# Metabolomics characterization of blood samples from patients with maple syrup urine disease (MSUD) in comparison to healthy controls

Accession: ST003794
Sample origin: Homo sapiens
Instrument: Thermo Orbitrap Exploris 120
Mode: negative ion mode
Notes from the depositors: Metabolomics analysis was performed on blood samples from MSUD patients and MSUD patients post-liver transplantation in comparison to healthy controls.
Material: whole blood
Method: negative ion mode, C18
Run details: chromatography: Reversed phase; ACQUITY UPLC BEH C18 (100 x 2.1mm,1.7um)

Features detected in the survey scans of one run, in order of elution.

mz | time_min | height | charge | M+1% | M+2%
300.8315 | 0.01 | 3.6e6 | - | - | -
134.8640 | 0.01 | 3.3e6 | - | - | -
334.8632 | 0.01 | 3.1e6 | - | - | -
306.8683 | 0.01 | 3.0e6 | - | - | -
290.8030 | 0.01 | 1.7e6 | - | - | -
310.8646 | 0.01 | 1.5e6 | - | - | -
144.9424 | 0.01 | 1.5e6 | - | - | -
450.8384 | 0.01 | 1.1e6 | - | - | -
87.9242 | 0.01 | 1.1e6 | - | - | -
191.9277 | 0.01 | 8.1e5 | - | - | -
152.9037 | 0.01 | 6.6e5 | - | - | -
145.9408 | 0.01 | 4.8e5 | - | - | -
338.8586 | 0.02 | 2.9e6 | - | - | -
231.9313 | 0.02 | 2.2e6 | - | - | -
324.8344 | 0.02 | 2.0e6 | - | - | -
335.8614 | 0.02 | 1.5e6 | - | - | -
136.8622 | 0.02 | 1.5e6 | - | - | -
199.8862 | 0.02 | 1.5e6 | - | - | -
189.9310 | 0.02 | 1.4e6 | - | - | -
106.9426 | 0.02 | 8.8e5 | - | - | -
325.8327 | 0.02 | 8.2e5 | - | - | -
302.8314 | 0.02 | 5.8e5 | - | - | -
240.9105 | 0.02 | 8.7e5 | - | - | -
440.8096 | 0.02 | 8.0e5 | - | - | -
442.8075 | 0.02 | 4.4e5 | - | - | -
214.8795 | 0.03 | 1.4e6 | - | - | -
130.0864 | 0.03 | 1.3e6 | - | - | -
185.8650 | 0.03 | 5.7e5 | - | - | -
430.7809 | 0.03 | 3.6e5 | - | - | -
162.7998 | 0.03 | 3.3e5 | - | - | -
158.8459 | 0.03 | 1.8e6 | - | - | -
296.7434 | 0.03 | 5.3e5 | - | - | -
162.8779 | 0.04 | 2.9e5 | - | - | -
284.8510 | 0.04 | 5.6e5 | 1 | 19 | -
219.8450 | 0.04 | 3.9e5 | - | - | -
267.8478 | 0.04 | 2.9e5 | - | - | -
125.8721 | 0.04 | 5.7e5 | - | - | -
211.8304 | 0.04 | 4.3e5 | - | - | -
118.9256 | 0.04 | 3.5e5 | - | - | -
265.8509 | 0.04 | 3.3e5 | - | - | -
215.8680 | 0.05 | 3.3e6 | - | - | -
217.8651 | 0.05 | 2.1e6 | - | - | -
157.8621 | 0.05 | 1.9e6 | - | - | -
187.8729 | 0.05 | 1.3e6 | - | - | -
179.8411 | 0.05 | 1.0e6 | - | - | -
189.8700 | 0.05 | 8.3e5 | - | - | -
203.8438 | 0.05 | 8.0e5 | - | - | -
127.8693 | 0.05 | 4.3e5 | - | - | -
219.8621 | 0.05 | 3.5e5 | - | - | -
159.8592 | 0.06 | 1.1e6 | - | - | -
221.8513 | 0.06 | 7.5e5 | - | - | -
201.8015 | 0.07 | 3.9e6 | - | - | -
112.9848 | 0.07 | 2.5e6 | - | - | -
161.8490 | 0.07 | 4.4e5 | - | - | -
163.8461 | 0.07 | 4.4e5 | - | - | -
223.8483 | 0.07 | 6.9e5 | - | - | -
290.8536 | 0.07 | 4.1e5 | - | - | -
280.8246 | 0.08 | 3.1e5 | - | - | -
193.8149 | 0.08 | 2.0e6 | - | - | -
98.9548 | 0.08 | 4.9e5 | - | - | -
181.8380 | 0.08 | 4.0e5 | - | - | -
212.8479 | 0.08 | 3.2e5 | - | - | -
163.8965 | 0.09 | 3.4e6 | - | - | -
100.9325 | 0.09 | 1.1e6 | - | - | -
210.8507 | 0.09 | 4.2e5 | - | - | -
217.8536 | 0.09 | 4.1e5 | - | - | -
162.8415 | 0.09 | 3.8e5 | - | - | -
135.8938 | 0.09 | 3.0e5 | - | - | -
220.8796 | 0.09 | 1.0e6 | 1 | 24 | -
198.8078 | 0.09 | 9.3e5 | - | - | -
196.8107 | 0.09 | 7.4e5 | 1 | 23 | -
184.9153 | 0.09 | 3.5e5 | - | - | -
153.8677 | 0.09 | 2.1e6 | - | - | -
173.9254 | 0.09 | 2.0e6 | - | - | -
99.9247 | 0.09 | 1.9e6 | - | - | -
165.8936 | 0.09 | 1.1e6 | - | - | -
136.8907 | 0.09 | 7.5e5 | - | - | -
119.9065 | 0.09 | 4.6e5 | - | - | -
164.8968 | 0.09 | 4.1e5 | - | - | -
113.9252 | 0.09 | 3.3e5 | - | - | -
114.9330 | 0.10 | 3.1e6 | - | - | -
134.8937 | 0.10 | 2.3e6 | - | - | -
216.8533 | 0.10 | 1.9e6 | - | - | -
144.9225 | 0.10 | 1.5e6 | - | - | -
230.9085 | 0.10 | 1.1e6 | - | - | -
174.8864 | 0.10 | 7.5e5 | - | - | -
203.7985 | 0.10 | 3.5e5 | - | - | -
297.7331 | 0.10 | 3.1e5 | - | - | -
241.7931 | 0.10 | 3.0e5 | - | - | -
207.9306 | 0.10 | 1.9e6 | - | - | -
155.8646 | 0.10 | 1.4e6 | - | - | -
222.8768 | 0.10 | 4.7e5 | - | - | -
164.8388 | 0.10 | 2.9e5 | - | - | -
197.8591 | 0.11 | 4.1e5 | - | - | -
132.9225 | 0.11 | 8.4e5 | - | - | -
194.9052 | 0.11 | 3.8e5 | - | - | -
208.8246 | 0.11 | 3.7e5 | - | - | -
195.8613 | 0.11 | 3.2e5 | - | - | -
256.8460 | 0.11 | 2.9e5 | - | - | -
80.9738 | 0.11 | 1.4e6 | - | - | -
197.9018 | 0.12 | 9.5e5 | - | - | -
185.8741 | 0.12 | 3.1e5 | - | - | -
176.8835 | 0.12 | 2.9e5 | - | - | -
261.8508 | 0.13 | 3.7e5 | - | - | -
235.9257 | 0.14 | 1.1e6 | - | - | -
225.8969 | 0.14 | 8.3e5 | - | - | -
441.6804 | 0.14 | 5.0e5 | - | - | -
579.0259 | 0.14 | 3.3e5 | - | - | -
96.9685 | 0.14 | 1.1e6 | - | - | -
116.9035 | 0.14 | 6.8e5 | - | - | -
120.9538 | 0.14 | 6.4e5 | - | - | -
116.9333 | 0.14 | 2.9e5 | - | - | -
118.9259 | 0.15 | 1.2e6 | - | - | -
130.9826 | 0.16 | 1.1e6 | - | - | -
96.9685 | 0.16 | 1.0e6 | - | - | -
439.6834 | 0.16 | 4.7e5 | - | - | -
197.7555 | 0.16 | 3.4e5 | - | - | -
443.6774 | 0.16 | 3.3e5 | - | - | -
80.9738 | 0.17 | 1.4e6 | - | - | -
102.9557 | 0.17 | 1.4e6 | - | - | -
199.8987 | 0.17 | 3.8e5 | - | - | -
118.9258 | 0.19 | 8.3e5 | - | - | -
96.9685 | 0.19 | 1.1e6 | - | - | -
92.9268 | 0.20 | 1.2e6 | - | - | -
118.9258 | 0.21 | 7.1e5 | - | - | -
174.9553 | 0.22 | 1.9e6 | 1 | 5 | -
94.9240 | 0.22 | 9.2e5 | - | - | -
102.9557 | 0.23 | 1.4e6 | - | - | -
130.9826 | 0.24 | 9.2e5 | - | - | -
92.9269 | 0.25 | 1.3e6 | - | - | -
94.9240 | 0.26 | 9.2e5 | - | - | -
104.9528 | 0.26 | 5.7e5 | - | - | -
119.9459 | 0.27 | 3.2e5 | - | - | -
166.9235 | 0.28 | 3.6e5 | - | - | -
156.8945 | 0.30 | 3.3e5 | - | - | -
82.9708 | 0.30 | 6.1e5 | - | - | -
80.9738 | 0.30 | 1.4e6 | - | - | -
102.9557 | 0.31 | 1.3e6 | - | - | -
130.9826 | 0.32 | 8.3e5 | - | - | -
80.9738 | 0.33 | 1.4e6 | - | - | -
118.9259 | 0.34 | 5.1e5 | - | - | -
154.8976 | 0.34 | 4.2e5 | - | - | -
130.0867 | 0.35 | 1.1e6 | - | - | -
178.9770 | 0.35 | 6.7e5 | - | - | -
103.0390 | 0.35 | 4.2e5 | - | - | -
92.9269 | 0.35 | 1.3e6 | - | - | -
164.9265 | 0.36 | 9.7e5 | - | - | -
91.0041 | 0.36 | 6.6e5 | - | - | -
80.9738 | 0.37 | 1.4e6 | - | - | -
130.9826 | 0.37 | 1.6e6 | - | - | -
128.8911 | 0.38 | 7.3e5 | 1 | 16 | 103
288.9363 | 0.38 | 4.3e5 | - | - | -
155.9102 | 0.38 | 3.0e5 | - | - | -
197.7581 | 0.38 | 2.9e5 | - | - | -
110.9250 | 0.39 | 8.4e5 | - | - | -
142.9143 | 0.39 | 8.4e5 | - | - | -
230.9084 | 0.39 | 7.1e5 | - | - | -
244.8694 | 0.39 | 6.8e5 | 1 | 16 | 39
112.9221 | 0.39 | 6.7e5 | 1 | 12 | -
275.9058 | 0.39 | 6.1e5 | - | - | -
164.9341 | 0.39 | 5.3e5 | - | - | -
366.8811 | 0.39 | 4.7e5 | 1 | 36 | 93
242.8722 | 0.39 | 4.3e5 | - | - | -
167.9363 | 0.39 | 3.6e5 | - | - | -
265.8771 | 0.39 | 3.6e5 | - | - | -
197.8594 | 0.39 | 3.3e5 | - | - | -
195.8610 | 0.39 | 2.9e5 | - | - | -
252.9011 | 0.39 | 3.4e6 | 1 | 26 | 96
386.9388 | 0.39 | 2.1e6 | - | - | -
153.8677 | 0.39 | 2.0e6 | - | - | -
149.9495 | 0.39 | 1.9e6 | 1 | 9 | 37
120.9538 | 0.39 | 1.9e6 | 1 | 15 | 40
255.8219 | 0.39 | 1.7e6 | - | - | -
257.8190 | 0.39 | 1.5e6 | - | - | -
155.8646 | 0.39 | 1.2e6 | - | - | -
376.9099 | 0.39 | 1.2e6 | - | - | -
175.9679 | 0.39 | 1.2e6 | 1 | 11 | 15
256.8955 | 0.39 | 1.0e6 | 1 | 21 | -
387.9398 | 0.39 | 9.9e5 | - | - | -
378.9068 | 0.39 | 9.7e5 | 1 | 31 | 25
388.9359 | 0.39 | 9.0e5 | 1 | 34 | -
122.8931 | 0.39 | 8.8e5 | - | - | -
234.9348 | 0.39 | 8.4e5 | 1 | 19 | 70
279.9202 | 0.39 | 8.0e5 | - | - | -
152.9435 | 0.39 | 7.7e5 | - | - | -
266.9246 | 0.39 | 7.5e5 | - | - | -
165.9391 | 0.39 | 5.9e5 | - | - | -
246.9600 | 0.39 | 5.6e5 | - | - | -
377.9109 | 0.39 | 5.6e5 | - | - | -
259.8160 | 0.39 | 5.1e5 | - | - | -
104.9588 | 0.39 | 4.8e5 | - | - | -
281.9173 | 0.39 | 4.6e5 | 1 | 23 | -
92.9588 | 0.39 | 3.5e5 | - | - | -
304.9086 | 0.39 | 3.5e5 | - | - | -
500.9173 | 0.39 | 3.3e5 | - | - | -
224.9059 | 0.39 | 3.0e5 | - | - | -
170.8324 | 0.40 | 2.8e6 | - | - | -
168.8354 | 0.40 | 1.7e6 | - | - | -
172.8292 | 0.40 | 1.5e6 | - | - | -
289.9489 | 0.40 | 1.1e6 | - | - | -
